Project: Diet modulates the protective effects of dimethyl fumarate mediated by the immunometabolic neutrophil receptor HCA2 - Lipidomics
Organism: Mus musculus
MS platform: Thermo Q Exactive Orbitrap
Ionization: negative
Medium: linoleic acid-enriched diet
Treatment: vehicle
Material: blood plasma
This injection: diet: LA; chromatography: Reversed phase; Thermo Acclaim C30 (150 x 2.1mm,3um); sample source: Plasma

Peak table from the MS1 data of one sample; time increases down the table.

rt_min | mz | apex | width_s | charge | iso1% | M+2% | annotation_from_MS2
9.47 | 1476.858 | 2.4e6 | 14 | 1 | 81 | 37 |
9.52 | 797.606 | 1.2e8 | 14 | 1 | 46 | 12 |
9.52 | 852.577 | 1.1e8 | 18 | 1 | 52 | - | PC 38:5, C46H82NO8P [M+HCOO]-
9.52 | 737.584 | 1.6e7 | 14 | 1 | 45 | 12 |
9.52 | 714.509 | 1.3e7 | 14 | 1 | 43 | 11 | PE 34:2, C39H74NO8P [M-H]-
9.52 | 1581.180 | 7.9e6 | 14 | 1 | 92 | 46 |
9.52 | 796.600 | 7.1e6 | 14 | - | - | - |
9.52 | 1605.180 | 5.3e6 | 11 | 1 | 92 | 56 |
9.52 | 836.581 | 3.3e6 | 15 | 1 | 55 | 15 |
9.52 | 920.564 | 2.4e6 | 18 | 1 | 54 | - | C48H84NNaO12P-
9.52 | 866.593 | 2.1e6 | 14 | 1 | 46 | - |
9.52 | 1660.153 | 2.1e6 | 17 | 1 | 103 | 102 |
9.58 | 829.580 | 1.1e8 | 22 | - | - | - |
9.58 | 790.562 | 1.0e7 | 19 | 1 | 45 | 95 |
9.58 | 1636.151 | 7.1e6 | 15 | 1 | 109 | - |
9.58 | 831.586 | 6.2e6 | 41 | 1 | 20 | - |
9.58 | 1693.127 | 5.8e6 | 15 | 1 | 110 | 76 |
9.58 | 770.562 | 3.3e6 | 19 | - | - | - |
9.58 | 1643.109 | 1.6e6 | 19 | 1 | 71 | 63 |
9.58 | 730.540 | 1.5e6 | 19 | 1 | 38 | - | C40H78NO8P [M-H]-
9.58 | 862.597 | 1.5e6 | 19 | 1 | 53 | - |
9.58 | 2476.692 | 1.3e6 | 15 | 1 | 142 | - |
9.58 | 885.623 | 1.3e6 | 16 | - | - | - |
9.58 | 828.659 | 1.2e6 | 41 | - | - | - |
9.58 | 2445.727 | 1.2e6 | 15 | 1 | 90 | 59 |
9.58 | 843.595 | 1.2e6 | 44 | - | - | - |
9.64 | 885.551 | 3.2e8 | 16 | 1 | 52 | 16 |
9.64 | 1669.127 | 1.2e7 | 16 | 1 | 106 | 59 |
9.64 | 1772.105 | 7.0e6 | 16 | 1 | 93 | 52 |
9.64 | 953.538 | 5.0e6 | 19 | 1 | 51 | 17 |
9.64 | 1719.143 | 1.5e6 | 19 | 1 | 108 | 54 |
9.64 | 2452.691 | 1.4e6 | 16 | 1 | 156 | 97 |
9.64 | 1737.113 | 1.3e6 | 19 | 1 | 105 | 65 |
9.71 | 854.591 | 6.0e7 | 26 | 1 | 50 | 15 | PC 38:4, C46H84NO8P [M+HCOO]-
9.71 | 878.593 | 2.1e7 | 23 | 1 | 56 | 17 | PC 40:6, C48H84NO8P [M+HCOO]-
9.71 | 746.514 | 8.6e6 | 15 | 1 | 51 | - |
9.71 | 740.524 | 6.3e6 | 15 | 1 | 47 | - | PE 36:3, C41H76NO8P [M-H]-
9.71 | 794.570 | 4.5e6 | 26 | 1 | 47 | - |
9.71 | 810.566 | 3.2e6 | 15 | 1 | 44 | - |
9.78 | 772.530 | 2.4e6 | 19 | 1 | 57 | - |
9.78 | 736.550 | 1.3e6 | 22 | 1 | 40 | - |
9.83 | 840.577 | 5.5e6 | 18 | 1 | 50 | - | C46H83NO10P-
9.89 | 861.551 | 2.3e7 | 14 | 1 | 49 | 15 |
9.89 | 922.580 | 2.6e6 | 48 | 1 | 57 | 15 |
9.89 | 810.530 | 2.0e6 | 17 | 1 | 48 | - |
9.89 | 929.539 | 1.5e6 | 17 | 1 | 53 | - | C46H83NaO15P-
9.95 | 709.553 | 6.8e6 | 17 | 1 | 43 | 9 |
10.01 | 764.525 | 6.0e6 | 13 | 1 | 47 | - |
10.01 | 848.546 | 1.5e6 | 17 | 1 | 59 | - |
10.07 | 786.567 | 1.3e6 | 17 | 1 | 48 | - |
10.11 | 812.583 | 2.0e7 | 14 | 1 | 51 | 13 |
10.11 | 816.578 | 1.9e7 | 14 | 1 | 50 | - | PC 35:2, C43H82NO8P [M+HCOO]-
10.11 | 838.597 | 1.5e7 | 18 | 1 | 53 | 13 |
10.11 | 873.551 | 2.7e6 | 17 | 1 | 53 | 15 |
10.11 | 752.561 | 2.6e6 | 17 | 1 | 45 | 12 |
10.11 | 756.556 | 2.4e6 | 14 | 1 | 44 | - | C42H80NO8P [M-H]-
10.11 | 778.578 | 1.5e6 | 14 | - | - | - |
10.11 | 790.538 | 1.4e6 | 18 | 1 | 49 | - | C45H78NO8P [M-H]-
10.11 | 884.565 | 1.1e6 | 17 | - | - | - |
10.17 | 722.514 | 9.2e6 | 18 | 1 | 45 | - | C41H74NO7P [M-H]-
10.17 | 896.564 | 8.6e6 | 18 | 1 | 52 | 13 |
10.17 | 842.592 | 4.7e6 | 22 | 1 | 53 | 17 | PC 37:3, C45H84NO8P [M+HCOO]-
10.17 | 1680.140 | 3.6e6 | 14 | 1 | 93 | 52 |
10.17 | 1622.173 | 1.9e6 | 14 | 1 | 107 | 58 |
10.17 | 1600.156 | 1.8e6 | 14 | 1 | 95 | 51 |
10.17 | 2395.722 | 1.8e6 | 16 | 1 | 161 | - |
10.17 | 1596.158 | 1.7e6 | 18 | 1 | 86 | 51 |
10.17 | 964.552 | 1.6e6 | 36 | 1 | 54 | 17 |
10.17 | 828.514 | 1.2e6 | 18 | - | - | - |
10.17 | 766.538 | 1.2e6 | 25 | 1 | 49 | - |
10.24 | 828.578 | 2.3e8 | 18 | 1 | 50 | - |
10.24 | 768.556 | 2.7e7 | 18 | 1 | 47 | - | C43H80NO8P [M-H]-
10.24 | 1612.152 | 1.5e7 | 16 | 1 | 103 | 55 |
10.24 | 473.400 | 1.2e7 | 16 | 1 | 34 | - |
10.24 | 1706.156 | 1.4e6 | 20 | 1 | 99 | 52 |
10.24 | 2421.733 | 1.2e6 | 20 | 1 | 122 | - |
10.30 | 854.592 | 7.3e7 | 20 | 1 | 54 | 15 | PC 38:4, C46H84NO8P [M+HCOO]-
10.30 | 818.573 | 9.2e6 | 16 | 1 | 51 | - |
10.30 | 1662.169 | 8.7e6 | 16 | 1 | 107 | 76 |
10.30 | 794.572 | 6.0e6 | 20 | 1 | 50 | 13 |
10.30 | 946.580 | 4.7e6 | 12 | 1 | 58 | 19 |
10.30 | 1688.184 | 4.1e6 | 16 | 1 | 114 | - |
10.30 | 748.529 | 3.5e6 | 33 | 1 | 45 | 15 | C43H75NO7P-
10.30 | 904.608 | 2.9e6 | 16 | 1 | 52 | - |
10.30 | 774.530 | 2.2e6 | 16 | 1 | 43 | - |
10.30 | 1730.156 | 1.9e6 | 18 | 1 | 100 | 68 |
10.30 | 2446.739 | 1.4e6 | 16 | 1 | 94 | 74 |
10.30 | 1715.196 | 1.2e6 | 12 | - | - | - |
10.37 | 878.593 | 1.4e8 | 16 | 1 | 55 | 18 | PC 40:6, C48H84NO8P [M+HCOO]-
10.37 | 775.598 | 1.6e7 | 16 | 1 | 48 | - | SM 36:1;O2, C41H83N2O6P [M+HCOO]-
10.37 | 582.511 | 4.2e6 | 12 | - | - | - |
10.37 | 715.576 | 4.1e6 | 12 | 1 | 44 | - |
10.37 | 788.583 | 3.6e6 | 16 | 1 | 44 | - |
10.37 | 536.505 | 1.6e6 | 12 | - | - | - |
10.37 | 892.608 | 1.5e6 | 16 | - | - | - |
10.37 | 1562.132 | 1.3e6 | 19 | 1 | 86 | - |
10.44 | 778.561 | 4.0e7 | 15 | 1 | 42 | 12 |
10.44 | 887.566 | 1.4e7 | 19 | 1 | 54 | 14 | PI 38:3, C47H85O13P [M-H]-
10.44 | 1638.167 | 7.8e6 | 27 | 1 | 97 | 60 |
10.44 | 718.540 | 6.5e6 | 15 | 1 | 45 | 11 |
10.44 | 911.566 | 4.7e6 | 15 | 1 | 64 | - | PI 40:5, C49H85O13P [M-H]-
10.44 | 1588.151 | 3.5e6 | 19 | 1 | 100 | - |
10.44 | 2398.736 | 2.0e6 | 19 | 1 | 77 | - |
10.44 | 1535.174 | 1.8e6 | 11 | - | - | - |
10.44 | 801.615 | 1.3e6 | 15 | 1 | 52 | - | SM 38:2;O2, C43H85N2O6P [M+HCOO]-
10.44 | 2348.724 | 1.1e6 | 19 | - | - | - |
10.50 | 824.545 | 1.7e7 | 15 | 1 | 47 | 12 |
10.50 | 1452.857 | 6.2e6 | 15 | 1 | 72 | 35 |
10.50 | 1538.136 | 5.1e6 | 15 | 1 | 95 | 52 |
10.50 | 1584.120 | 1.2e6 | 15 | 1 | 89 | - |
10.56 | 804.578 | 9.3e8 | 19 | 1 | 49 | 13 |
10.56 | 1564.153 | 1.4e8 | 15 | 1 | 96 | 50 |
10.56 | 744.556 | 1.4e8 | 19 | 1 | 45 | 12 |
10.56 | 2323.720 | 2.5e7 | 15 | 1 | 142 | - |
10.56 | 872.564 | 9.2e6 | 23 | 1 | 48 | 13 |
10.56 | 818.592 | 8.8e6 | 19 | 1 | 53 | 16 |
10.56 | 1632.138 | 5.5e6 | 19 | 1 | 93 | 54 |
10.56 | 848.603 | 3.5e6 | 23 | 1 | 43 | 18 |
10.56 | 794.545 | 2.2e6 | 15 | 1 | 40 | 48 |
10.56 | 745.504 | 2.2e6 | 15 | 1 | 38 | - |
10.56 | 2391.707 | 2.2e6 | 15 | 1 | 136 | 94 |
10.56 | 698.514 | 1.6e6 | 23 | - | - | - | C39H74NO7P [M-H]-
10.56 | 1578.166 | 1.6e6 | 15 | 1 | 103 | - |
10.56 | 258.309 | 1.3e6 | 15 | - | - | - |
10.62 | 1590.167 | 3.1e7 | 19 | 1 | 91 | 50 |
10.62 | 2349.735 | 7.5e6 | 15 | 1 | 143 | 108 |
10.62 | 1426.842 | 2.6e6 | 15 | 1 | 63 | 31 |
10.62 | 724.529 | 1.3e6 | 27 | 1 | 49 | - | C41H76NO7P [M-H]-
10.69 | 1658.156 | 2.4e6 | 19 | 1 | 95 | 47 |
10.69 | 740.525 | 2.3e6 | 15 | 1 | 42 | - | PE 36:3, C41H76NO8P [M-H]-
10.69 | 844.608 | 2.1e6 | 19 | - | - | - |
10.69 | 830.511 | 1.2e6 | 19 | - | - | - |
10.75 | 1617.182 | 8.3e6 | 15 | 1 | 44 | 12 |
10.75 | 1478.873 | 2.9e6 | 13 | 1 | 85 | 36 |
10.75 | 2399.749 | 2.9e6 | 15 | 1 | 142 | - |
10.75 | 2373.735 | 2.2e6 | 15 | 1 | 141 | - |
10.82 | 1614.167 | 2.1e7 | 13 | 1 | 104 | - |
10.82 | 1640.185 | 1.8e7 | 16 | 1 | 105 | - |
10.82 | 880.607 | 8.9e6 | 20 | 1 | 51 | 16 | PC 40:5, C48H86NO8P [M+HCOO]-
10.82 | 800.546 | 6.9e6 | 16 | 1 | 54 | - |
10.82 | 790.541 | 5.3e6 | 16 | 1 | 60 | 17 | PE 40:6, C45H78NO8P [M-H]-
10.82 | 854.508 | 3.5e6 | 16 | 1 | 51 | - |
10.82 | 2423.750 | 3.1e6 | 16 | 1 | 144 | - |
10.82 | 2449.764 | 2.9e6 | 13 | 1 | 169 | - |
10.82 | 854.524 | 2.6e6 | 13 | 1 | 52 | - |
10.82 | 1682.156 | 1.5e6 | 20 | 1 | 121 | - |
10.82 | 838.596 | 1.5e6 | 16 | - | - | - |
10.82 | 1690.199 | 1.4e6 | 13 | 1 | 92 | 52 |
10.82 | 766.541 | 1.3e6 | 27 | - | - | - |
10.87 | 854.593 | 4.9e8 | 20 | 1 | 52 | 16 | PC 38:4, C46H84NO8P [M+HCOO]-
10.87 | 794.572 | 4.3e7 | 20 | 1 | 50 | 14 |
10.87 | 1664.185 | 3.9e7 | 13 | 1 | 104 | 59 |
10.87 | 868.607 | 5.0e6 | 20 | 1 | 55 | 15 | PC 38:4, C46H84NO8P [M+CH3COO]-
10.87 | 2473.765 | 4.5e6 | 13 | 1 | 167 | - |
10.87 | 1732.171 | 4.2e6 | 16 | 1 | 97 | 54 |
10.87 | 898.619 | 1.8e6 | 16 | 1 | 52 | 14 |
10.87 | 844.564 | 1.3e6 | 16 | 1 | 61 | 39 |
10.91 | 922.580 | 9.6e6 | 16 | 1 | 59 | 18 | C48H86NNaO12P-
10.91 | 990.567 | 1.2e6 | 16 | 1 | 56 | - |
10.96 | 726.590 | 2.6e6 | 12 | - | - | - |
10.96 | 748.530 | 2.5e6 | 15 | 1 | 50 | - | C43H76NO7P [M-H]-
10.96 | 1708.171 | 1.6e6 | 22 | 1 | 93 | 79 |
10.96 | 1452.856 | 1.3e6 | 12 | 1 | 81 | - |
11.02 | 858.611 | 4.5e6 | 27 | 1 | 18 | - |
11.02 | 1697.158 | 2.8e6 | 9 | 1 | 106 | 90 |
11.02 | 955.552 | 2.3e6 | 10 | 1 | 62 | - |
11.02 | 913.580 | 2.1e6 | 13 | - | - | - | PI 40:4, C49H87O13P [M-H]-
11.02 | 2482.737 | 1.2e6 | 10 | 1 | 121 | - |
11.07 | 887.566 | 1.2e8 | 14 | 1 | 52 | 16 | PI 38:3, C47H85O13P [M-H]-
11.07 | 1673.158 | 1.5e7 | 14 | 1 | 97 | 51 |
11.07 | 1642.193 | 1.0e7 | 33 | 1 | 76 | 34 |
11.07 | 2458.737 | 3.6e6 | 14 | 1 | 138 | - |
11.07 | 2426.768 | 3.3e6 | 17 | 1 | 125 | 99 |
11.07 | 2376.754 | 1.4e6 | 20 | 1 | 64 | 41 |
11.12 | 830.593 | 9.2e8 | 16 | 1 | 50 | 14 | PC 36:2, C44H84NO8P [M+HCOO]-
11.12 | 1616.184 | 1.4e8 | 16 | 1 | 96 | 51 |
11.12 | 770.571 | 1.0e8 | 16 | 1 | 48 | 12 |
11.12 | 2401.766 | 2.3e7 | 16 | 1 | 143 | 103 |
11.12 | 844.607 | 9.1e6 | 16 | 1 | 49 | 13 | PC 36:2, C44H84NO8P [M+CH3COO]-
11.12 | 716.524 | 7.3e6 | 17 | 1 | 45 | 9 | PE 34:1, C39H76NO8P [M-H]-
11.12 | 874.617 | 2.9e6 | 19 | 1 | 52 | 19 |
11.12 | 820.563 | 2.1e6 | 19 | 1 | 62 | 37 |
11.12 | 771.517 | 1.6e6 | 16 | 1 | 40 | - |
11.12 | 1630.198 | 1.6e6 | 16 | 1 | 109 | 54 |
11.12 | 1502.116 | 1.3e6 | 14 | 1 | 107 | 38 |
11.12 | 266.981 | 1.2e6 | 16 | - | - | - |
11.19 | 898.580 | 1.2e7 | 37 | 1 | 51 | 14 | C46H86NNaO12P-
11.19 | 2469.751 | 2.2e6 | 23 | 1 | 146 | 108 |
11.19 | 584.526 | 1.5e6 | 13 | 1 | 35 | - |
11.25 | 1684.172 | 6.2e6 | 26 | 1 | 103 | 53 |
11.25 | 742.539 | 3.6e6 | 19 | 1 | 40 | - |
11.29 | 1552.131 | 7.0e6 | 16 | 1 | 92 | 48 |
11.29 | 2337.714 | 1.6e6 | 9 | 1 | 114 | 86 |
11.34 | 766.540 | 5.6e7 | 12 | 1 | 48 | 13 |
11.34 | 1620.113 | 1.2e6 | 14 | 1 | 108 | 63 |
11.40 | 863.566 | 2.0e7 | 14 | 1 | 51 | 15 |
11.40 | 842.592 | 3.5e6 | 16 | 1 | 49 | - |
11.40 | 834.527 | 2.6e6 | 16 | 1 | 47 | 16 |
11.40 | 1466.874 | 2.4e6 | 17 | 1 | 83 | 41 |
11.40 | 1649.158 | 1.4e6 | 16 | 1 | 98 | 55 |
